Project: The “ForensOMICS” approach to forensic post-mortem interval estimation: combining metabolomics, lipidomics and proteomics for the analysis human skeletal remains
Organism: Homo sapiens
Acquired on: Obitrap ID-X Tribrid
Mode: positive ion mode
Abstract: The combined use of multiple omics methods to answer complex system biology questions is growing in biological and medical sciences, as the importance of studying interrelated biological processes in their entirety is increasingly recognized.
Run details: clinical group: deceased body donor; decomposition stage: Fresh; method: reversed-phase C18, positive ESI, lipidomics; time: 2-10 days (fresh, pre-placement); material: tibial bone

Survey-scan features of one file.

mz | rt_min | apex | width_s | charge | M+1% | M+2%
977.7479 | 6.34 | 2.1e6 | 23 | - | - | -
988.7784 | 6.34 | 2.0e6 | 8 | - | - | -
880.6872 | 6.34 | 1.9e6 | 27 | - | - | -
784.6297 | 6.34 | 1.7e6 | 8 | - | - | -
834.6829 | 6.34 | 1.6e6 | 6 | 1 | 70 | -
839.6801 | 6.34 | 1.4e6 | 7 | 1 | 71 | -
786.6442 | 6.34 | 1.3e6 | 10 | 1 | 49 | -
1007.7951 | 6.34 | 1.3e6 | 25 | - | - | -
1022.7861 | 6.34 | 1.3e6 | 21 | 1 | 67 | -
591.4991 | 6.34 | 1.2e6 | 9 | 1 | 42 | -
888.6938 | 6.34 | 1.2e6 | 8 | 1 | 79 | -
959.7332 | 6.34 | 1.0e6 | 3 | - | - | -
782.6503 | 6.34 | 1.0e6 | 7 | - | - | -
924.6420 | 6.34 | 9.7e5 | 5 | - | - | -
1126.8313 | 6.34 | 8.7e5 | 35 | - | - | -
946.7707 | 6.34 | 8.2e5 | 15 | 1 | 68 | -
796.6673 | 6.34 | 8.1e5 | 11 | - | - | -
818.6509 | 6.34 | 7.9e5 | 18 | - | - | -
867.7101 | 6.34 | 7.6e5 | 18 | - | - | -
828.6040 | 6.34 | 6.9e5 | 23 | - | - | -
753.9740 | 6.34 | 6.8e5 | 7 | - | - | -
815.6005 | 6.34 | 6.7e5 | 5 | - | - | -
900.7104 | 6.34 | 6.7e5 | 13 | - | - | -
869.6913 | 6.34 | 6.6e5 | 15 | - | - | -
891.7109 | 6.34 | 6.5e5 | 9 | - | - | -
797.4991 | 6.34 | 6.5e5 | 13 | - | - | -
973.6958 | 6.34 | 6.4e5 | 40 | - | - | -
819.5963 | 6.34 | 6.4e5 | 6 | - | - | -
948.7828 | 6.34 | 6.3e5 | 4 | - | - | -
833.6393 | 6.34 | 6.3e5 | 8 | - | - | -
706.5388 | 6.35 | 2.6e6 | 6 | 1 | 54 | -
601.5199 | 6.35 | 2.6e6 | 9 | - | - | -
842.6696 | 6.35 | 1.7e6 | 6 | 1 | 63 | -
690.9976 | 6.36 | 7.7e5 | 45 | - | - | -
783.6170 | 6.36 | 7.4e5 | 30 | - | - | -
636.5572 | 6.36 | 7.0e5 | 5 | - | - | -
666.1318 | 6.36 | 6.6e5 | 8 | - | - | -
862.6251 | 6.37 | 1.6e6 | 6 | 1 | 47 | -
999.7105 | 6.37 | 7.1e5 | 30 | - | - | -
659.5192 | 6.38 | 2.0e6 | 9 | 1 | 41 | -
631.4914 | 6.38 | 1.2e6 | 10 | - | - | -
602.5229 | 6.38 | 9.7e5 | 8 | - | - | -
632.4950 | 6.38 | 8.6e5 | 7 | - | - | -
946.6555 | 6.38 | 8.0e5 | 4 | - | - | -
722.5495 | 6.41 | 9.0e5 | 5 | - | - | -
539.7193 | 6.41 | 6.5e5 | 21 | - | - | -
793.5450 | 6.42 | 1.4e6 | 6 | 1 | 53 | -
371.2657 | 6.42 | 7.9e5 | 4 | - | - | -
760.2018 | 6.44 | 3.8e6 | 11 | 1 | 68 | 62
840.6555 | 6.44 | 3.1e6 | 11 | 1 | 58 | -
617.5146 | 6.44 | 1.6e6 | 7 | 1 | 34 | -
708.8617 | 6.44 | 1.2e6 | 6 | - | - | -
698.3485 | 6.44 | 1.1e6 | 5 | - | - | -
757.0377 | 6.44 | 8.8e5 | 7 | - | - | -
721.5864 | 6.44 | 8.6e5 | 5 | - | - | -
1018.7548 | 6.44 | 8.0e5 | 8 | - | - | -
567.0278 | 6.44 | 7.0e5 | 5 | - | - | -
685.5659 | 6.44 | 6.4e5 | 10 | - | - | -
628.4643 | 6.47 | 7.1e5 | 21 | - | - | -
652.5521 | 6.48 | 2.8e6 | 11 | 1 | 52 | -
635.5254 | 6.48 | 1.7e6 | 11 | 1 | 44 | -
811.6487 | 6.48 | 1.5e6 | 32 | - | - | -
778.6203 | 6.48 | 1.3e6 | 29 | - | - | -
657.5074 | 6.48 | 1.2e6 | 11 | - | - | -
763.2006 | 6.48 | 9.9e5 | 11 | 1 | 55 | -
1038.7794 | 6.48 | 6.5e5 | 3 | - | - | -
680.4765 | 6.50 | 6.5e5 | 5 | - | - | -
763.6088 | 6.50 | 2.1e6 | 8 | 1 | 45 | -
968.1674 | 6.50 | 6.7e5 | 21 | - | - | -
798.6813 | 6.50 | 6.4e5 | 8 | - | - | -
775.6083 | 6.51 | 6.4e5 | 18 | - | - | -
768.6360 | 6.52 | 1.2e6 | 10 | - | - | -
788.2328 | 6.52 | 8.5e5 | 9 | - | - | -
972.7704 | 6.53 | 2.3e6 | 17 | - | - | -
834.6827 | 6.53 | 1.3e6 | 13 | 1 | 50 | -
612.4280 | 6.53 | 1.1e6 | 9 | - | - | -
656.5805 | 6.53 | 6.9e5 | 9 | - | - | -
780.6352 | 6.54 | 1.8e6 | 16 | - | - | -
907.7059 | 6.54 | 1.1e6 | 17 | - | - | -
828.6849 | 6.54 | 8.1e5 | 8 | - | - | -
877.6646 | 6.54 | 6.9e5 | 16 | 1 | 75 | -
796.6672 | 6.55 | 1.4e6 | 21 | 1 | 48 | -
1000.7982 | 6.55 | 6.8e5 | 28 | - | - | -
789.6230 | 6.57 | 2.0e6 | 9 | 1 | 55 | -
973.7759 | 6.57 | 1.3e6 | 17 | 1 | 49 | -
771.6165 | 6.57 | 8.8e5 | 23 | - | - | -
802.5890 | 6.57 | 6.6e5 | 12 | - | - | -
828.6040 | 6.57 | 6.5e5 | 3 | - | - | -
1194.8191 | 6.58 | 2.7e6 | 5 | 1 | 67 | 28
829.6169 | 6.58 | 1.8e6 | 11 | 1 | 50 | -
651.1223 | 6.58 | 9.0e5 | 45 | - | - | -
994.8264 | 6.58 | 8.0e5 | 5 | - | - | -
627.5398 | 6.58 | 7.0e5 | 9 | - | - | -
731.9614 | 6.58 | 7.0e5 | 17 | - | - | -
609.5098 | 6.58 | 6.4e5 | 6 | - | - | -
563.0697 | 6.60 | 2.6e6 | 36 | - | - | -
981.7002 | 6.60 | 9.9e5 | 33 | - | - | -
854.7020 | 6.60 | 7.6e5 | 8 | - | - | -
701.2365 | 6.60 | 9.4e5 | 4 | - | - | -
956.7749 | 6.63 | 2.9e6 | 20 | 1 | 63 | -
